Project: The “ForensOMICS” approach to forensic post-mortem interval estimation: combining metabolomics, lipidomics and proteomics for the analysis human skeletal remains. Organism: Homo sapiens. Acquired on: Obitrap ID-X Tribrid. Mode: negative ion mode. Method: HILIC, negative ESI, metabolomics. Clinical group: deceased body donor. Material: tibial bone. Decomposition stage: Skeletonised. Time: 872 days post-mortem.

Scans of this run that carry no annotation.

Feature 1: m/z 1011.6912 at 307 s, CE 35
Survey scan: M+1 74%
255.231 ... 10000 | 791.904 ... 7275 | 295.226 ... 6733 | 443.465 ... 5342 | 416.815 ... 5234
138.900 ... 4424 | 109.128 ... 3774 | 141.958 ... 3743 | 102.963 ... 3164

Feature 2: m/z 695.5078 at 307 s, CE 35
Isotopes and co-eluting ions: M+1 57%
312.014 ... 10000 | 408.438 ... 9922 | 538.311 ... 9087 | 533.130 ... 8813 | 220.935 ... 8789
260.106 ... 8564 | 181.865 ... 8462 | 414.852 ... 8301 | 247.200 ... 8110

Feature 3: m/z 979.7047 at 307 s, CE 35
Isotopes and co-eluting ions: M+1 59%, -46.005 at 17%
737.270 ... 10000 | 375.021 ... 9448 | 344.240 ... 9224 | 570.331 ... 8965 | 173.022 ... 8423
234.731 ... 7686 | 136.892 ... 6177 | 106.947 ... 6172 | 98.088 ... 5957

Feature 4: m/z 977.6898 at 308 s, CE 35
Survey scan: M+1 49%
295.226 ... 10000 | 289.042 ... 9995 | 583.317 ... 9336 | 302.026 ... 9248 | 452.370 ... 9238
598.526 ... 8818 | 253.217 ... 8687 | 262.198 ... 8677 | 285.235 ... 8389 | 177.058 ... 7935
175.929 ... 7729 | 136.957 ... 7686 | 160.983 ... 7500 | 194.220 ... 7363 | 102.093 ... 6519
121.085 ... 6035 | 102.994 ... 5962 | 101.019 ... 5044

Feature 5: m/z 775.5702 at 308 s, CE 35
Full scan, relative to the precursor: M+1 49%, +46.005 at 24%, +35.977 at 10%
775.570 ... 10000 | 253.216 ... 1920 | 185.117 ... 1632 | 539.355 ... 1187 | 167.107 ... 1141
281.246 ... 1053 | 397.957 ... 948 | 229.106 ... 878 | 369.013 ... 848 | 206.102 ... 845
749.743 ... 819 | 249.292 ... 745 | 188.214 ... 742 | 286.733 ... 695 | 193.795 ... 677
158.047 ... 644 | 117.976 ... 581 | 97.065 ... 509 | 97.098 ... 376

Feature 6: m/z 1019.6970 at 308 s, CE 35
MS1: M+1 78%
281.248 ... 10000 | 718.452 ... 7651 | 319.706 ... 6704 | 190.017 ... 5820 | 135.932 ... 4712

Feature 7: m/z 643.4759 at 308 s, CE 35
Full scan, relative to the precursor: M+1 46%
507.320 ... 10000 | 597.369 ... 8486 | 465.270 ... 7056 | 452.423 ... 4644 | 410.823 ... 4563

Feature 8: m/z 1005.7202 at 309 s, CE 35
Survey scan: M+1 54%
295.226 ... 10000 | 281.246 ... 6382 | 535.845 ... 4919 | 279.232 ... 4863 | 293.209 ... 4795
881.890 ... 4441 | 513.652 ... 4238 | 535.586 ... 3787 | 549.590 ... 3623 | 189.928 ... 3003

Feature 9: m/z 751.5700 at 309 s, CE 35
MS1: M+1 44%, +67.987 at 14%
751.567 ... 10000 | 125.096 ... 3787 | 255.232 ... 2888 | 187.096 ... 2830 | 499.362 ... 2463
513.342 ... 2031 | 471.329 ... 1631 | 371.924 ... 1517 | 550.471 ... 1461 | 179.780 ... 1447
207.001 ... 1442 | 260.956 ... 1395 | 210.070 ... 1144 | 145.069 ... 1125 | 140.815 ... 1049
140.010 ... 1032 | 115.062 ... 1029 | 108.070 ... 985 | 112.985 ... 892 | 103.029 ... 854

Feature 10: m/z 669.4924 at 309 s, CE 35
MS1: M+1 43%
609.933 ... 10000 | 543.015 ... 8599 | 442.436 ... 8389 | 250.853 ... 8311 | 491.430 ... 8228
117.885 ... 7749 | 295.992 ... 7642 | 209.199 ... 7529 | 138.111 ... 7388 | 326.907 ... 7271
138.834 ... 7183 | 157.917 ... 7173

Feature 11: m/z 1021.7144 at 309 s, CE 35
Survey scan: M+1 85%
297.242 ... 10000 | 281.247 ... 9424 | 295.226 ... 8687 | 293.211 ... 8608 | 570.261 ... 7070
550.832 ... 7061 | 325.200 ... 6841 | 483.077 ... 6631 | 895.143 ... 6621 | 413.262 ... 6240
289.752 ... 6035 | 622.542 ... 5918 | 396.805 ... 5854 | 175.895 ... 5454 | 119.972 ... 4446
135.960 ... 4287 | 114.932 ... 3879

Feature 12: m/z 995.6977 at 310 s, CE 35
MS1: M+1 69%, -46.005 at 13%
255.232 ... 10000 | 253.216 ... 9238 | 738.756 ... 4500 | 502.962 ... 4434 | 550.372 ... 4392
522.271 ... 4075 | 195.025 ... 3767 | 309.203 ... 3665 | 273.093 ... 3662 | 135.061 ... 3411
184.983 ... 3284 | 124.950 ... 3162 | 131.901 ... 3142 | 105.949 ... 2883 | 106.859 ... 2673

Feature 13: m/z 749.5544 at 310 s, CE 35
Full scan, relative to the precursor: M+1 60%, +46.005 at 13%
749.553 ... 10000 | 255.231 ... 2236 | 113.024 ... 1847 | 167.107 ... 1633 | 736.797 ... 1342
185.117 ... 1283 | 551.000 ... 1257 | 225.186 ... 1125 | 733.204 ... 1100 | 139.112 ... 806
122.988 ... 769

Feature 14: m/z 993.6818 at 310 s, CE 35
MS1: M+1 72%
255.231 ... 10000 | 293.211 ... 8433 | 836.132 ... 8271 | 253.215 ... 7153 | 459.795 ... 7109
568.230 ... 7070 | 250.850 ... 6865 | 142.937 ... 5312 | 106.880 ... 4719 | 113.919 ... 3794

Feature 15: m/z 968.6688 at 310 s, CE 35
884.230 ... 10000 | 640.805 ... 9668 | 255.231 ... 9424 | 500.752 ... 9087 | 289.937 ... 8984
281.247 ... 7983 | 181.100 ... 7788 | 127.969 ... 5581 | 107.916 ... 4822

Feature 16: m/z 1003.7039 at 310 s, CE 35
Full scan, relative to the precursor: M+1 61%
773.965 ... 10000 | 675.613 ... 9189 | 295.225 ... 9121 | 601.526 ... 8286 | 586.774 ... 8130
841.817 ... 7896 | 922.683 ... 7710 | 499.846 ... 7554 | 290.029 ... 6978

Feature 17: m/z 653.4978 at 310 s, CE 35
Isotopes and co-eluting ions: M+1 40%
125.097 ... 10000 | 517.157 ... 4392 | 653.498 ... 4336 | 187.098 ... 4111 | 317.883 ... 3669

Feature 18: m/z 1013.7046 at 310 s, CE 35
255.231 ... 10000 | 726.273 ... 5610 | 633.598 ... 5244 | 567.614 ... 4956 | 391.344 ... 4807
337.759 ... 4773 | 201.846 ... 4299 | 171.101 ... 3838 | 189.165 ... 3813 | 189.175 ... 3711
115.931 ... 3293 | 109.918 ... 2993 | 104.970 ... 2764

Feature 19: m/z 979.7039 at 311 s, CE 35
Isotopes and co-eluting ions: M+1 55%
253.216 ... 10000 | 255.232 ... 9580 | 479.302 ... 7383 | 281.786 ... 7261 | 912.162 ... 6943
166.865 ... 6831 | 162.930 ... 6333 | 366.367 ... 6211 | 213.782 ... 5449 | 174.177 ... 5366
198.085 ... 5215 | 104.115 ... 4246 | 112.910 ... 4104 | 110.011 ... 3987 | 97.943 ... 3567

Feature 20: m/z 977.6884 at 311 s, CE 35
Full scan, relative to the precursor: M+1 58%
255.232 ... 10000 | 609.594 ... 9053 | 818.244 ... 7549 | 651.217 ... 6748 | 666.755 ... 6650
454.092 ... 6523 | 222.154 ... 6138 | 410.412 ... 6035 | 190.085 ... 5469 | 240.251 ... 5405
205.959 ... 5322 | 144.184 ... 5107 | 203.849 ... 5010 | 117.936 ... 4080

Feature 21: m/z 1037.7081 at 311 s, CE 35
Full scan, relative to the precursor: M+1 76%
281.247 ... 10000 | 356.039 ... 9595 | 176.184 ... 8257 | 701.025 ... 7310 | 197.076 ... 6216

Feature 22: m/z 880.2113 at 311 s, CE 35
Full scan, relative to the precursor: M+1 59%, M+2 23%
223.027 ... 10000 | 224.027 ... 4006 | 239.058 ... 3967 | 149.009 ... 3940 | 225.024 ... 2429
654.281 ... 2344 | 165.040 ... 2188 | 91.021 ... 2134 | 162.187 ... 2073 | 126.060 ... 1561

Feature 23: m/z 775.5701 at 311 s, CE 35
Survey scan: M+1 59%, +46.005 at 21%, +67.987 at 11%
775.570 ... 10000 | 253.216 ... 1606 | 167.107 ... 1396 | 185.117 ... 1365 | 281.247 ... 1247
539.356 ... 1154 | 303.142 ... 931 | 225.185 ... 742 | 523.868 ... 679 | 511.325 ... 640
291.890 ... 630 | 125.097 ... 607 | 153.126 ... 528 | 156.099 ... 505 | 164.946 ... 468
99.895 ... 283

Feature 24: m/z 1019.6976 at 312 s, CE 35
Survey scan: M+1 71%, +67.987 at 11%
281.246 ... 10000 | 616.625 ... 5942 | 675.073 ... 5386 | 499.935 ... 4841 | 991.814 ... 4514
490.370 ... 4495 | 295.225 ... 4246 | 313.853 ... 4177 | 308.778 ... 4150 | 175.036 ... 4104
353.913 ... 4089 | 372.060 ... 4072 | 513.688 ... 4045 | 234.818 ... 3906 | 151.824 ... 3748
378.307 ... 3716 | 186.118 ... 3704 | 232.816 ... 3704 | 160.067 ... 3660 | 150.938 ... 3401
185.996 ... 3269

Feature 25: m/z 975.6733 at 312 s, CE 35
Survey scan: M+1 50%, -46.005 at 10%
821.498 ... 10000 | 255.231 ... 9990 | 642.247 ... 9863 | 504.889 ... 9746 | 699.155 ... 9653
194.959 ... 9463 | 276.053 ... 9463 | 588.333 ... 9390 | 336.268 ... 9316 | 226.069 ... 8169
215.232 ... 8159 | 184.080 ... 7734 | 136.071 ... 7471 | 142.138 ... 7119 | 161.206 ... 7090
172.225 ... 6973 | 100.933 ... 6025

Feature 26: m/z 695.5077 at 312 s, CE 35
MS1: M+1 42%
224.161 ... 10000 | 110.897 ... 9097 | 114.861 ... 8623 | 101.858 ... 8584 | 109.045 ... 8569

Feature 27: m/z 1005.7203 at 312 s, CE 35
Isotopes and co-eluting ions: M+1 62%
603.035 ... 10000 | 281.247 ... 9541 | 502.057 ... 9316 | 279.230 ... 8354 | 932.876 ... 8350
831.422 ... 8340 | 264.784 ... 8242 | 325.969 ... 8228 | 710.263 ... 8135 | 905.382 ... 7705
208.232 ... 7251 | 201.864 ... 6826 | 151.156 ... 6030

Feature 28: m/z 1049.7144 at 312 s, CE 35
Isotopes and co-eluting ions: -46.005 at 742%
309.733 ... 10000 | 282.272 ... 8721 | 620.636 ... 8433 | 112.985 ... 8354 | 813.565 ... 8008

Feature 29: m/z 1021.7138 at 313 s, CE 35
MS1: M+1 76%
281.247 ... 10000 | 279.231 ... 7061 | 293.210 ... 5737 | 776.931 ... 5601 | 796.092 ... 4973
620.452 ... 4753 | 823.170 ... 4663 | 420.986 ... 4580 | 214.878 ... 4075 | 208.946 ... 3999
150.052 ... 3623 | 313.072 ... 3550 | 173.076 ... 3489 | 139.930 ... 3215 | 102.041 ... 3062
110.051 ... 2786 | 116.078 ... 2507 | 114.985 ... 2473 | 102.992 ... 2390

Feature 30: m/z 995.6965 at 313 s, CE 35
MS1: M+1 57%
255.232 ... 10000 | 738.771 ... 4448 | 233.946 ... 3914 | 281.247 ... 3440 | 295.797 ... 3291
205.105 ... 2900 | 121.857 ... 2559 | 115.920 ... 2203 | 106.036 ... 2097 | 109.957 ... 2072
101.030 ... 1943

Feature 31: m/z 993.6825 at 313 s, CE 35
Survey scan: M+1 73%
255.231 ... 10000 | 488.037 ... 5527 | 295.226 ... 5078 | 796.799 ... 4817 | 600.410 ... 4731
250.973 ... 4722 | 410.871 ... 4617 | 293.210 ... 4568 | 253.768 ... 4355 | 224.968 ... 4253
301.048 ... 4243 | 297.242 ... 4077 | 377.708 ... 4050 | 158.974 ... 3789 | 138.164 ... 3577
198.797 ... 3506 | 100.933 ... 3215

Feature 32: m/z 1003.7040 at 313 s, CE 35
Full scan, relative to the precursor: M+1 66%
281.246 ... 10000 | 295.224 ... 8672 | 921.675 ... 6968 | 434.717 ... 6582 | 371.363 ... 6377
352.138 ... 5664 | 147.175 ... 5640 | 110.138 ... 3635

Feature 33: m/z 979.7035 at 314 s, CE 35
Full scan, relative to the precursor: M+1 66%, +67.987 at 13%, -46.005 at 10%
253.216 ... 10000 | 303.013 ... 9004 | 521.827 ... 8472 | 917.321 ... 8330 | 429.423 ... 8110
504.987 ... 8052 | 604.895 ... 7930 | 336.073 ... 7334 | 207.969 ... 6914 | 149.138 ... 6846
307.992 ... 6694 | 214.973 ... 6528 | 119.856 ... 5381 | 125.021 ... 5176 | 111.037 ... 4590

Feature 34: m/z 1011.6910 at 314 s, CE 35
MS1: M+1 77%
255.231 ... 10000 | 692.159 ... 3699 | 816.926 ... 3494 | 523.265 ... 3430 | 505.302 ... 3416
502.363 ... 3088 | 213.997 ... 2957 | 215.989 ... 2925 | 161.012 ... 2749

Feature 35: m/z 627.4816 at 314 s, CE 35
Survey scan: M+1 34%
113.886 ... 10000 | 337.961 ... 9463 | 573.039 ... 9409 | 130.147 ... 8672

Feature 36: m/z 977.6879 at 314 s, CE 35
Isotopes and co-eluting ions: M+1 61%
253.215 ... 10000 | 638.881 ... 6597 | 255.231 ... 6382 | 649.732 ... 5493 | 387.742 ... 5391
323.768 ... 5166 | 291.324 ... 5093 | 172.179 ... 4546 | 194.068 ... 4529 | 115.920 ... 4309
115.954 ... 3958 | 130.970 ... 3955 | 125.081 ... 3833 | 121.074 ... 3755 | 126.006 ... 3606
108.036 ... 3337 | 109.937 ... 3091 | 104.882 ... 2739

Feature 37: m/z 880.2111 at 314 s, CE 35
223.027 ... 10000 | 833.579 ... 7622 | 569.986 ... 4846 | 165.040 ... 4514 | 632.031 ... 4238
554.731 ... 4128 | 483.165 ... 4075 | 224.239 ... 3955 | 91.021 ... 3928 | 519.615 ... 3872
280.900 ... 3813 | 582.774 ... 3809 | 212.239 ... 3333 | 126.074 ... 2798

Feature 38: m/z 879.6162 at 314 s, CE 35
223.027 ... 10000 | 165.040 ... 5947 | 833.579 ... 4565 | 225.024 ... 3738 | 91.021 ... 3633
239.058 ... 3174 | 481.094 ... 2729 | 428.194 ... 2529 | 708.936 ... 2406 | 362.953 ... 2375
794.965 ... 2247 | 600.565 ... 2202 | 252.840 ... 2168 | 211.083 ... 1890 | 125.853 ... 1791
135.960 ... 1748

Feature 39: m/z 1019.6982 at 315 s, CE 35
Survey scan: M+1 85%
281.247 ... 10000 | 279.231 ... 6562 | 295.226 ... 6348 | 656.868 ... 4902 | 261.976 ... 4844
731.886 ... 4785 | 265.940 ... 3967 | 112.985 ... 3069

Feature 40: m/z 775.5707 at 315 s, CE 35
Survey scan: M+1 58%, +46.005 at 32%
775.569 ... 10000 | 539.357 ... 1365 | 185.118 ... 1143 | 167.107 ... 1119 | 253.215 ... 951
641.627 ... 757 | 504.498 ... 748 | 511.469 ... 712 | 357.147 ... 705 | 281.247 ... 666
483.421 ... 660 | 260.913 ... 658 | 152.930 ... 629 | 163.060 ... 587 | 111.871 ... 530
135.119 ... 522 | 114.137 ... 481 | 113.149 ... 431 | 100.933 ... 387 | 97.066 ... 358
